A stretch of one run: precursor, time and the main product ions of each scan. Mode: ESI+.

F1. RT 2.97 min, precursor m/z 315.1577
174.072; 4
181.046; 3
183.059; 3
183.077; 5
193.071; 5
196.091; 3
207.053; 5
227.111; 3
231.053; 3
233.072; 4
240.117; 3
251.078; 5
260.904; 2
262.123; 6
267.912; 3
271.127; 5
271.161; 3
276.906; 3
277.103; 4
278.927; 2
293.140; 10
294.139; 3
296.195; 3
304.894; 2
306.883; 2
307.122; 4
312.932; 4
315.156; 100

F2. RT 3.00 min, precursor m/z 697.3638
134.089; 1
267.135; 1
280.764; 1
303.220; 1
331.891; 1
357.863; 1
388.955; 1
390.361; 1
407.830; 1
428.851; 1
430.848; 1
482.525; 1
485.288; 1
498.813; 1
524.852; 1
552.815; 1
565.761; 1
566.308; 2
583.435; 1
590.260; 1
602.537; 1
613.700; 1
615.273; 1
618.848; 1
619.613; 1
643.690; 1
646.811; 1
697.362; 100

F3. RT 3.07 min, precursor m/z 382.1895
133.089; 61
157.015; 66
239.140; 32
241.112; 59
267.099; 58
282.138; 61
296.840; 51
297.357; 42
318.903; 50
323.061; 67
324.948; 56
336.862; 60
337.923; 55
340.302; 45
340.370; 37
347.340; 49
347.901; 42
352.392; 39
353.371; 71
358.166; 72
358.361; 34
359.204; 49
364.915; 54
365.167; 59
366.237; 57
369.898; 57
379.693; 100
380.217; 40

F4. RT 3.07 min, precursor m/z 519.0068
175.107; 8
209.085; 6
229.919; 6
250.912; 6
296.351; 6
331.973; 7
339.981; 6
376.114; 7
381.829; 7
395.981; 7
434.275; 7
436.855; 8
442.485; 6
444.281; 6
451.451; 6
454.927; 7
481.811; 6
498.490; 50
498.596; 13
498.993; 8
502.550; 7
507.500; 100
508.000; 21
509.994; 6
511.288; 7
511.997; 7
516.497; 27
519.012; 9

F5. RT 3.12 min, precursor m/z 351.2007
89.061; 48
133.089; 100
177.114; 42
186.070; 48
188.105; 46
189.106; 41
195.102; 41
212.056; 39
218.110; 49
239.145; 38
243.118; 34
263.870; 61
264.920; 51
265.148; 34
273.885; 47
277.862; 47
284.855; 54
295.896; 58
310.105; 68
311.162; 35
314.876; 38
327.219; 41
328.099; 47
331.185; 50
331.385; 42
340.392; 43
341.215; 51
348.879; 43

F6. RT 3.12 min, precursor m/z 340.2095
89.059; 25
109.105; 38
117.090; 18
133.086; 100
178.119; 59
179.126; 33
195.923; 27
211.095; 27
222.141; 21
235.231; 34
273.883; 31
279.163; 17
279.879; 17
293.847; 31
301.138; 28
304.866; 22
305.874; 23
309.182; 19
314.912; 17
319.125; 34
320.115; 21
320.886; 27
323.885; 18
324.292; 24
327.372; 34
328.943; 29
330.392; 19
338.109; 17

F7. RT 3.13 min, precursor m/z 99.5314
79.019; 41
81.017; 14
84.958; 12
88.021; 100
91.084; 6
96.008; 23
97.005; 6
97.029; 27

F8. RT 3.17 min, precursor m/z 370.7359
89.060; 95
131.090; 10
133.084; 100
144.073; 11
151.096; 13
166.091; 15
175.096; 17
177.111; 46
177.899; 12
188.104; 11
193.944; 11
195.140; 14
199.106; 15
200.132; 11
202.104; 11
210.113; 15
221.146; 15
221.195; 10
232.131; 24
239.142; 12
283.173; 25
327.204; 19
340.206; 10
359.842; 12
362.220; 16
368.185; 9
368.887; 12
369.178; 11

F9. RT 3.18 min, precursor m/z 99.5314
79.021; 30
88.022; 100
91.028; 13
96.007; 18
97.012; 13
97.029; 38
98.027; 16

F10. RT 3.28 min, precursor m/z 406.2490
89.060; 67
102.068; 6
131.073; 5
133.086; 100
134.089; 8
164.104; 7
177.113; 52
179.125; 4
199.123; 18
221.135; 16
222.140; 5
265.159; 5
283.179; 6
327.198; 5
370.882; 5
388.890; 7

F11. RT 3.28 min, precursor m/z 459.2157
189.044; 16
196.084; 5
207.054; 20
233.072; 43
251.082; 36
277.099; 26
321.125; 7
347.126; 4
370.176; 7
392.185; 13
414.201; 7
414.695; 8
425.223; 24
425.721; 17
428.238; 5
436.213; 100
436.716; 43
437.222; 11
438.210; 5

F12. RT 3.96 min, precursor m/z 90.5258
79.019; 20
82.537; 19
88.023; 100

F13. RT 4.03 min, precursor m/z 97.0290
78.994; 100

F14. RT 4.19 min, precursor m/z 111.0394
79.018; 38
87.004; 20
88.023; 100
91.028; 12
96.011; 7
97.029; 46
100.031; 14
109.039; 8

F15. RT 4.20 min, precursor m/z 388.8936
133.087; 22
173.098; 27
176.901; 28
177.111; 15
190.169; 18
203.990; 21
207.054; 17
238.875; 43
239.879; 16
292.855; 17
294.098; 16
301.021; 20
310.908; 21
316.846; 33
329.934; 16
331.158; 20
350.878; 15
354.887; 43
359.868; 23
360.364; 26
368.896; 25
369.870; 23
370.874; 32
370.907; 28
371.916; 18
386.289; 15
386.888; 38
388.893; 100

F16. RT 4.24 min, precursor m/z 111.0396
87.002; 21
87.932; 18
88.024; 100
88.065; 4
94.011; 8
97.030; 24

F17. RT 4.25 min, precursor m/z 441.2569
103.077; 72
134.085; 40
147.095; 30
155.006; 36
221.138; 35
232.926; 23
236.088; 29
241.147; 32
253.156; 51
306.142; 48
320.986; 59
361.207; 23
362.222; 48
372.853; 26
379.703; 41
380.907; 22
387.845; 32
394.183; 54
394.861; 48
400.853; 56
401.867; 39
420.170; 34
420.819; 44
423.854; 43
429.857; 35
438.973; 27
439.244; 39
441.256; 100

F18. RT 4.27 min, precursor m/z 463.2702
133.089; 10
147.103; 23
180.103; 9
189.044; 9
202.117; 10
224.128; 11
236.867; 9
239.139; 9
261.153; 8
278.988; 9
314.856; 36
332.879; 12
350.866; 17
359.147; 11
368.881; 17
385.145; 12
390.318; 9
392.837; 13
410.839; 11
419.822; 10
419.849; 10
428.851; 12
446.865; 23
447.847; 9
459.480; 8
461.212; 10
461.285; 10
463.268; 100

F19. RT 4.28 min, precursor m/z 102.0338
79.017; 17
84.959; 100
88.023; 33
97.030; 17

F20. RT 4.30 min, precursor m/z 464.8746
99.048; 24
107.046; 22
133.085; 21
158.997; 29
233.069; 22
251.076; 31
292.893; 24
328.381; 23
332.876; 36
350.884; 33
356.811; 22
364.061; 21
370.390; 21
374.825; 59
392.827; 64
400.754; 26
404.922; 21
410.848; 52
411.851; 30
419.832; 23
420.483; 21
428.859; 42
429.848; 39
446.858; 89
447.853; 27
461.241; 28
463.268; 31
464.874; 100

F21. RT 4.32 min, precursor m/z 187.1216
135.974; 100
136.076; 11
136.925; 9
146.068; 89
148.934; 73
152.947; 92
165.940; 37
170.012; 50
172.975; 62
174.964; 75
187.118; 91

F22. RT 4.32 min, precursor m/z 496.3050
87.044; 61
99.050; 52
103.080; 57
133.086; 59
147.098; 60
190.800; 60
193.068; 52
195.108; 59
197.909; 51
214.933; 56
232.934; 55
254.138; 55
259.092; 55
304.104; 57
319.916; 67
338.832; 57
371.243; 52
383.859; 49
390.800; 55
425.224; 100
430.788; 64
445.332; 56
453.358; 46
480.488; 80
490.213; 66
493.234; 69
494.244; 68
496.302; 63

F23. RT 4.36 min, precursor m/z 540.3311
87.044; 50
89.059; 55
102.068; 38
103.076; 68
104.074; 37
117.089; 45
131.110; 56
136.101; 35
147.105; 69
166.083; 38
177.112; 81
189.015; 38
191.130; 35
213.048; 40
221.133; 48
233.073; 39
234.936; 36
413.925; 36
448.844; 35
464.874; 44
507.496; 100
507.986; 52
510.498; 46
514.963; 45
516.491; 38
520.784; 46
537.309; 67
538.278; 45

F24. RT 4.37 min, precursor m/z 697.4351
97.068; 10
115.081; 9
117.092; 7
133.084; 6
189.038; 6
199.142; 8
259.165; 6
283.896; 7
335.138; 7
393.771; 8
395.785; 6
410.846; 6
419.845; 10
488.859; 6
490.763; 7
511.433; 6
524.227; 6
549.757; 6
580.951; 7
588.182; 7
589.393; 9
598.729; 7
609.715; 6
616.676; 6
631.445; 6
681.903; 6
691.337; 14
697.434; 100

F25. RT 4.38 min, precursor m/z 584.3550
103.075; 100
118.093; 16
133.089; 32
147.100; 29
158.099; 12
161.119; 28
175.129; 15
177.114; 18
191.129; 27
217.125; 18
221.134; 16
278.876; 16
287.150; 14
290.168; 14
327.215; 14
335.230; 13
362.728; 14
362.839; 17
382.860; 24
389.197; 14
390.357; 23
433.235; 14
452.704; 15
457.988; 17
467.466; 15
577.946; 13
580.667; 16
581.353; 17

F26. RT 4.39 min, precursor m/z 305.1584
201.048; 9
203.039; 3
213.883; 9
229.995; 11
235.098; 7
248.118; 9
248.940; 9
249.079; 5
260.919; 6
267.911; 5
269.215; 7
270.914; 4
282.908; 2
286.930; 6
302.996; 8
303.098; 10
305.157; 100

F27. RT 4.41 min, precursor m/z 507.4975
204.165; 19
218.158; 21
223.048; 23
250.912; 18
275.175; 21
284.326; 18
294.864; 17
321.384; 20
322.378; 22
331.968; 17
339.982; 17
399.865; 21
420.826; 17
433.931; 19
451.488; 18
454.475; 25
455.201; 22
467.122; 17
470.796; 21
472.366; 32
495.174; 19
498.490; 86
498.598; 17
498.847; 20
498.992; 39
499.488; 20
505.336; 51
507.495; 100

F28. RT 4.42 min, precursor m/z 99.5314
79.015; 25
80.999; 29
87.002; 46
88.023; 100
97.028; 47

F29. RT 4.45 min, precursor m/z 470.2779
89.063; 7
102.066; 4
103.074; 20
117.090; 11
129.088; 5
133.086; 15
134.084; 7
147.102; 15
161.117; 4
165.080; 4
167.144; 5
202.112; 4
230.942; 5
266.155; 4
302.881; 4
320.660; 4
342.178; 4
350.204; 5
358.663; 5
380.879; 6
395.211; 4
421.903; 4
441.304; 4
461.271; 4
467.270; 10
467.786; 13
468.268; 9
470.277; 100

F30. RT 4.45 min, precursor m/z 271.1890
127.069; 2
193.943; 4
195.133; 5
204.914; 6
216.942; 4
223.836; 2
230.930; 6
231.923; 4
234.953; 29
236.950; 4
252.975; 7
254.957; 4
255.163; 3
257.064; 5
260.919; 4
262.927; 8
271.189; 100

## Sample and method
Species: Homo sapiens
Instrument: maXis
Study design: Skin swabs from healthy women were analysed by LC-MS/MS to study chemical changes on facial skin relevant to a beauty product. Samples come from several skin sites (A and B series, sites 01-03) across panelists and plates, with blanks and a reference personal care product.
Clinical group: healthy
Extract: ethanol-water 1:1
Material: facial skin swab
Method: C18 reverse phase, ESI positive, maXis
Dataset: Shiseido skin samples
Accession: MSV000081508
